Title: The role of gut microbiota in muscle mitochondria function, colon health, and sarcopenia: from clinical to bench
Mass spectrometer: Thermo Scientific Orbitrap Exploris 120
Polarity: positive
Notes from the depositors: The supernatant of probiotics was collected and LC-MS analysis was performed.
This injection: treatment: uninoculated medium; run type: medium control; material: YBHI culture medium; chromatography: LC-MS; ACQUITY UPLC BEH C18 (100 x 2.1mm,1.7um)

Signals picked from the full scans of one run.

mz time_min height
749.0 3.42 2.8e6
684.1 3.42 2.7e6
652.5 3.42 2.6e6
556.0 3.42 2.2e6
845.5 3.42 1.6e6
221.0 3.42 1.5e6
790.5 3.42 1.1e6
992.5 3.42 1.1e6
1021.5 3.42 1.0e6
749.5 3.42 9.6e5
841.0 3.42 8.9e5
1142.0 3.42 8.9e5
852.5 3.42 8.1e5
1045.5 3.42 5.3e5
1104.1 3.42 4.2e5
623.5 3.44 3.8e6
720.0 3.44 3.7e6
746.5 3.44 3.7e6
664.5 3.44 3.4e6
978.0 3.44 3.4e6
787.5 3.44 3.4e6
1036.1 3.44 3.1e6
693.5 3.44 2.8e6
799.5 3.44 2.7e6
828.5 3.44 2.7e6
831.0 3.44 2.6e6
857.5 3.44 2.4e6
939.5 3.44 2.3e6
609.5 3.44 2.2e6
898.5 3.44 2.2e6
758.5 3.44 2.2e6
840.5 3.44 2.1e6
910.5 3.44 2.0e6
951.5 3.44 1.9e6
776.0 3.44 1.9e6
594.5 3.44 1.9e6
553.5 3.44 1.9e6
717.5 3.44 1.8e6
583.0 3.44 1.8e6
635.5 3.44 1.8e6
786.4 3.44 1.8e6
735.0 3.44 1.7e6
869.5 3.44 1.5e6
1060.0 3.44 1.5e6
937.0 3.44 1.5e6
1048.0 3.44 1.4e6
624.0 3.44 1.4e6
881.5 3.44 1.4e6
706.0 3.44 1.3e6
829.0 3.44 1.3e6
922.5 3.44 1.1e6
694.0 3.44 1.0e6
831.5 3.44 1.0e6
963.5 3.44 9.5e5
612.0 3.44 9.4e5
759.0 3.44 9.4e5
981.0 3.44 9.1e5
770.5 3.44 9.1e5
940.0 3.44 8.9e5
872.5 3.44 8.0e5
636.0 3.44 8.0e5
1115.5 3.44 7.8e5
718.0 3.44 7.7e5
1048.5 3.44 7.6e5
800.0 3.44 7.3e5
1075.0 3.44 7.1e5
1116.1 3.44 4.8e5
706.4 3.45 3.6e6
802.0 3.45 3.3e6
650.5 3.45 3.3e6
855.0 3.45 3.2e6
1089.0 3.45 3.0e6
884.0 3.45 2.9e6
580.0 3.45 2.5e6
744.0 3.45 2.3e6
728.4 3.45 2.3e6
75.4 3.45 2.2e6
1031.0 3.45 2.2e6
662.0 3.45 2.1e6
843.5 3.45 1.9e6
473.0 3.45 1.9e6
966.0 3.45 1.8e6
908.0 3.45 1.8e6
884.5 3.45 1.8e6
747.0 3.45 1.7e6
788.0 3.45 1.6e6
684.4 3.45 1.6e6
937.5 3.45 1.5e6
896.5 3.45 1.5e6
911.0 3.45 1.4e6
890.9 3.45 1.4e6
665.0 3.45 1.4e6
837.9 3.45 1.4e6
925.5 3.45 1.3e6
879.0 3.45 1.3e6
756.0 3.45 1.3e6
899.0 3.45 1.3e6
858.0 3.45 1.3e6
870.0 3.45 1.3e6
84.6 3.45 1.2e6
920.0 3.45 1.2e6
966.5 3.45 1.2e6
990.0 3.45 1.2e6
882.0 3.45 1.1e6
1113.0 3.45 1.0e6
592.0 3.45 9.7e5
422.1 3.45 8.1e5
1004.5 3.45 7.8e5
78.1 3.45 7.8e5
1002.0 3.45 7.5e5
960.9 3.45 6.2e5
419.0 3.45 5.2e5
87.2 3.45 5.0e5
568.5 3.46 3.7e6
691.5 3.46 3.2e6
826.0 3.46 3.2e6
597.5 3.46 2.9e6
679.5 3.46 2.6e6
773.5 3.46 2.4e6
527.5 3.46 2.3e6
720.5 3.46 2.1e6
802.5 3.46 2.1e6
732.5 3.46 2.1e6
855.5 3.46 2.1e6
808.9 3.46 2.0e6
761.5 3.46 1.8e6
814.5 3.46 1.8e6
785.5 3.46 1.7e6
775.4 3.46 1.5e6
340.1 3.46 1.4e6
391.0 3.46 1.4e6
258.0 3.46 1.4e6
662.5 3.46 1.3e6
136.0 3.46 1.3e6
764.4 3.46 1.2e6
639.0 3.46 1.2e6
621.5 3.46 1.1e6
685.0 3.46 1.1e6
949.5 3.46 9.7e5
580.5 3.46 9.5e5
972.9 3.46 9.4e5
908.5 3.46 8.9e5
586.0 3.46 8.1e5
557.0 3.46 7.9e5
1066.1 3.46 7.4e5
1060.5 3.46 7.3e5
1019.5 3.46 7.0e5
820.1 3.47 3.8e6
226.2 3.47 3.3e6
902.1 3.47 2.8e6
726.9 3.47 2.7e6
154.1 3.47 2.6e6
638.5 3.47 2.5e6
556.5 3.47 2.3e6
744.5 3.47 1.5e6
579.0 3.47 1.4e6
551.1 3.47 1.4e6
387.1 3.47 1.4e6
633.1 3.47 1.3e6
796.9 3.47 1.1e6
633.0 3.47 1.1e6
715.0 3.47 1.0e6
867.5 3.47 9.9e5
145.0 3.47 9.9e5
826.5 3.47 9.7e5
797.2 3.47 9.0e5
715.1 3.47 8.7e5
467.1 3.47 7.5e5
750.0 3.47 6.9e5
920.5 3.47 6.5e5
644.9 3.48 2.4e6
102.1 3.48 1.6e6
268.0 3.48 1.6e6
74.1 3.48 1.3e6
465.2 3.48 1.2e6
879.4 3.48 1.0e6
798.3 3.48 7.4e5
509.9 3.48 6.4e5
242.0 3.48 5.7e5
633.4 3.48 4.8e5
665.3 3.48 3.0e5
240.1 3.49 2.9e6
90.1 3.49 2.8e6
218.1 3.49 2.1e6
333.0 3.49 2.0e6
562.9 3.49 2.0e6
480.9 3.49 1.6e6
398.9 3.49 1.5e6
415.0 3.49 1.5e6
544.3 3.49 5.6e5
426.1 3.49 5.6e5
593.3 3.49 5.1e5
392.0 3.49 4.7e5
550.2 3.49 3.8e5
250.9 3.50 2.6e6
200.1 3.50 2.1e6
372.2 3.50 2.0e6
266.1 3.50 1.9e6
394.2 3.50 1.9e6
250.1 3.50 1.4e6
